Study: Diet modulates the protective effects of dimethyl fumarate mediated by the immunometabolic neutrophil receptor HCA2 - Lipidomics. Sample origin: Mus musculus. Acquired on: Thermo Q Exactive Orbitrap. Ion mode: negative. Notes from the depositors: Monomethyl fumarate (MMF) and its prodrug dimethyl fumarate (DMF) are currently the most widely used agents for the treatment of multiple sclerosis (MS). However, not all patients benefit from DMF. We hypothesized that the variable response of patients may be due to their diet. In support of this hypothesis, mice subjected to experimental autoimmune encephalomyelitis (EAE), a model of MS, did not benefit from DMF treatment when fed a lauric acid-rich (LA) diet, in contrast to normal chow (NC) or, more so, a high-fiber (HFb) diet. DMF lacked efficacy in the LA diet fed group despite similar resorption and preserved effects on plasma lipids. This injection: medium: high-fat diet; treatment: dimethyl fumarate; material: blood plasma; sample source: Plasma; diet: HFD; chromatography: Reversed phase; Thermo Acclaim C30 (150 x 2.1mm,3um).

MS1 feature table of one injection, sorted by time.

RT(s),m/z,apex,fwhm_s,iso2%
1015,938.6316,9.7e4,7,-
1015,972.5895,9.3e4,9,-
1015,974.5869,8.7e4,7,-
1015,1106.8742,8.5e4,7,-
1015,1114.5733,7.4e4,9,-
1015,2081.3044,6.8e4,7,-
1015,1597.5239,5.5e4,11,-
1015,1129.6400,5.3e4,9,-
1015,1034.7560,4.3e4,9,-
1015,509.4959,3.8e4,65,-
1015,1092.5910,3.7e4,7,-
1018,784.6239,4.1e5,11,14
1018,852.6131,7.4e4,11,-
1018,956.6127,6.7e4,6,-
1018,933.7172,6.5e4,9,-
1018,512.8010,4.7e4,15,-
1018,888.7152,4.6e4,9,-
1018,704.4298,4.3e4,17,-
1018,1197.6300,3.6e4,8,-
1019,1171.7837,1.6e5,11,23
1019,984.7441,1.0e5,17,-
1019,970.6692,7.4e4,8,-
1019,879.6725,4.2e4,8,-
1021,646.6160,4.9e5,11,-
1021,694.6373,4.5e5,8,11
1021,648.6318,2.9e5,11,13
1021,709.6122,2.6e5,11,-
1021,682.5932,2.0e5,13,-
1021,684.6111,1.2e5,8,-
1021,1006.6785,1.1e5,17,20
1021,676.3971,8.3e4,22,-
1021,648.3657,6.5e4,32,-
1021,498.7853,5.4e4,14,-
1021,686.6068,5.2e4,7,-
1021,1074.6666,4.7e4,19,-
1021,1142.6575,4.0e4,13,-
1023,938.6906,4.6e5,17,20
1025,976.7407,7.9e4,8,-
1025,1058.7580,5.0e4,16,-
1026,780.5956,1.2e5,10,17
1026,1147.7851,1.0e5,12,-
1026,998.7632,7.1e4,10,-
1026,1057.7532,4.1e4,10,-
1029,1002.7566,5.7e4,15,-
1029,911.6449,5.0e4,8,-
1029,922.6953,4.8e4,18,-
1031,668.6241,4.0e5,9,12
1031,622.6178,2.5e5,9,10
1031,685.6149,1.5e5,9,-
1031,658.5951,1.3e5,11,31
1033,706.6399,1.1e5,10,-
1033,660.6332,5.9e4,10,-
1033,810.6430,5.7e4,23,-
1033,723.6306,4.2e4,10,-
1033,696.6114,3.8e4,10,-
1034,836.6571,3.9e4,11,-
1036,834.6430,4.6e4,13,-
1036,952.7449,3.5e4,11,-
1038,982.6780,7.8e4,18,-
1038,863.7166,7.0e4,15,-
1039,914.6903,4.3e5,16,19
1039,555.4801,1.5e5,10,-
1039,1050.6662,5.4e4,16,-
1039,756.5930,5.1e4,10,-
1039,1118.6541,3.9e4,18,-
1040,677.5539,4.2e5,8,12
1040,702.6202,3.9e5,10,30
1040,984.7465,2.9e5,12,-
1040,729.6394,2.3e5,10,14
1040,858.7112,1.3e5,8,-
1040,1052.7333,5.3e4,12,-
1040,780.6366,4.3e4,10,-
1040,756.6755,3.9e4,12,-
1043,812.7024,4.7e4,10,-
1043,794.6000,4.7e4,12,-
1043,978.7595,3.8e4,15,-
1044,1010.7633,1.6e5,15,-
1044,724.6502,8.9e4,12,-
1044,796.5227,7.5e4,10,105
1044,762.5296,7.5e4,9,-
1044,694.6392,6.4e4,19,-
1044,769.5114,5.0e4,9,-
1044,928.8009,4.3e4,9,-
1044,795.6022,3.9e4,10,-
1044,1197.8014,3.7e4,12,44
1044,762.5619,3.7e4,10,-
1044,714.5437,3.5e4,9,-
1046,779.5406,7.0e4,10,-
1046,738.6659,4.7e4,17,-
1046,664.6287,4.1e4,12,-
1046,1078.7495,3.7e4,20,-
1047,1033.7542,4.1e4,10,-
1049,813.6903,8.2e4,15,-
1049,1028.7782,5.1e4,12,-
1051,942.7042,1.2e5,19,-
1051,696.6557,5.8e4,15,-
1051,836.6584,3.7e4,19,-
1052,870.7104,2.6e5,12,17
1052,824.7044,9.4e4,12,-
1054,784.6276,3.6e4,18,-
